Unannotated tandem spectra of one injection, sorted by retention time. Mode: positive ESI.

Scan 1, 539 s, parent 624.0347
> 622.0292 100,
> 540.0047 14,
> 477.9874 7,
> 558.0135 5,
> 624.0320 4,
> 475.9963 4,
> 455.9832 4,
> 541.0062 3,
> 393.9707 3,
> 413.9763 3,
> 415.9724 3,
> 395.9677 2,
> 289.9459 2

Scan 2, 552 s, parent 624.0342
> 622.0291 100,
> 540.0054 12,
> 477.9888 7,
> 558.0199 5,
> 455.9845 4,
> 624.0334 3,
> 475.9871 3,
> 541.0129 3,
> 393.9688 3,
> 331.9525 2,
> 413.9751 2,
> 289.9447 2

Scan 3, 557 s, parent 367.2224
> 146.0967 100,
> 257.1357 76,
> 184.0713 76,
> 239.1274 70,
> 210.9002 60,
> 142.9670 47,
> 187.9938 47,
> 154.0739 45,
> 196.9252 45,
> 266.9363 45,
> 297.0069 45,
> 172.1147 45,
> 182.0544 44,
> 289.9120 44,
> 145.1048 43,
> 281.0582 43,
> 214.9339 42,
> 210.9551 41,
> 122.0766 41,
> 149.0147 41,
> 227.2643 41,
> 165.0920 40

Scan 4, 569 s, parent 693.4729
> 693.4708 100,
> 184.0728 72,
> 358.6861 16,
> 686.0287 14,
> 460.9681 14,
> 543.6633 14,
> 501.3613 13,
> 543.8907 13,
> 567.4547 13,
> 104.1086 13,
> 523.0134 13,
> 538.2752 13,
> 544.1895 13,
> 486.3393 12,
> 495.8883 12,
> 597.0732 12,
> 441.5300 12,
> 469.9635 12,
> 477.9967 12,
> 616.1324 12,
> 464.2384 12,
> 499.5777 12

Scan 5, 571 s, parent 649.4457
> 649.4478 100,
> 184.0745 16,
> 632.2161 10,
> 135.0830 8,
> 524.4936 8,
> 566.6258 8,
> 331.8576 8,
> 441.0494 8,
> 566.7108 7,
> 441.0786 7,
> 506.4698 7,
> 239.9881 7,
> 436.4138 7,
> 388.3673 7,
> 137.0587 7,
> 256.9196 7,
> 458.9535 7,
> 504.1255 7,
> 589.2795 7,
> 475.2161 6,
> 194.2033 6,
> 525.6979 6

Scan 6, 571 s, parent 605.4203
> 605.4240 100,
> 184.0710 18,
> 534.2493 8,
> 407.9481 8,
> 457.5476 8,
> 467.3742 7,
> 592.3368 7,
> 462.7774 7,
> 146.9761 7,
> 426.8830 7,
> 496.5486 7,
> 556.7064 7,
> 436.1062 7,
> 467.3054 7,
> 573.9637 7,
> 177.0277 7,
> 458.9066 7,
> 487.2596 7,
> 355.8873 7,
> 485.0849 7,
> 404.3383 6,
> 477.2921 6

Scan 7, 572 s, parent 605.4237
> 605.4203 100,
> 184.0734 17,
> 185.0773 10,
> 596.8405 9,
> 317.0352 9,
> 534.2749 8,
> 444.2946 8,
> 352.8190 7,
> 382.3780 7,
> 387.2151 7,
> 392.9659 7,
> 551.5389 7,
> 199.1744 7,
> 223.0537 7,
> 421.8525 7,
> 510.7653 7,
> 298.9206 7,
> 121.1044 7,
> 209.0517 7,
> 459.0389 7,
> 487.9868 7,
> 288.1055 6

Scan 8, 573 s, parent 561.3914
> 561.3939 100,
> 184.0725 12,
> 198.9863 7,
> 477.0357 7,
> 353.1967 6,
> 162.0300 5,
> 420.4108 5,
> 472.3613 5,
> 320.9274 5,
> 455.6552 5,
> 359.0331 5,
> 482.9936 5,
> 380.2250 5,
> 540.6051 5,
> 176.9748 5,
> 239.7692 5,
> 314.9267 5,
> 408.8370 5,
> 504.2552 5,
> 461.2378 5,
> 232.9461 5,
> 362.3404 5

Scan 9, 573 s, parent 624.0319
> 622.0290 100,
> 540.0045 14,
> 477.9866 9,
> 558.0175 5,
> 624.0330 4,
> 393.9670 4,
> 455.9865 3,
> 541.0044 3,
> 351.9619 3,
> 415.9714 3,
> 475.9918 3,
> 184.0716 2,
> 331.9525 2

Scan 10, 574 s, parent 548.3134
> 184.0725 100,
> 487.2755 25,
> 341.3033 14,
> 104.1079 13,
> 146.9809 11,
> 179.0470 10,
> 488.2772 10,
> 233.0616 9,
> 478.3285 9,
> 240.0887 8,
> 109.1039 8,
> 291.0758 7,
> 185.0743 7,
> 182.0948 7,
> 546.3569 7,
> 166.1371 6,
> 162.0201 6,
> 412.9359 5,
> 357.9253 5,
> 114.9747 5,
> 116.0189 5,
> 149.0950 5

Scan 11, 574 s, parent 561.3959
> 561.3963 100,
> 184.0717 17,
> 125.0043 9,
> 330.0764 9,
> 336.3468 8,
> 459.2152 8,
> 534.2402 8,
> 173.0937 8,
> 477.2353 8,
> 468.9073 8,
> 354.8107 7,
> 408.2940 7,
> 339.2145 7,
> 453.0887 7,
> 291.1743 7,
> 349.1613 7,
> 251.9704 7,
> 206.0583 7,
> 168.1028 7,
> 210.9755 7,
> 335.8579 7,
> 417.8358 7

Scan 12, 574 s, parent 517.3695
> 517.3709 100,
> 184.0727 7,
> 338.2292 6,
> 414.7416 5,
> 420.8966 5,
> 266.1210 4,
> 441.5010 4,
> 192.9766 4,
> 303.0398 4,
> 338.2036 4,
> 284.9859 4,
> 418.0596 4,
> 359.2557 4,
> 465.0753 4,
> 136.0540 4,
> 410.4040 4,
> 437.3999 4,
> 413.0855 4,
> 478.3343 4,
> 148.0421 4,
> 155.0613 4,
> 282.9869 4

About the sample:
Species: Mus musculus
Instrument: maXis
Preparation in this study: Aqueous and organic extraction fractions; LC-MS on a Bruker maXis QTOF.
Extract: aqueous
Data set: Mouse dataset
Tags: Mouse
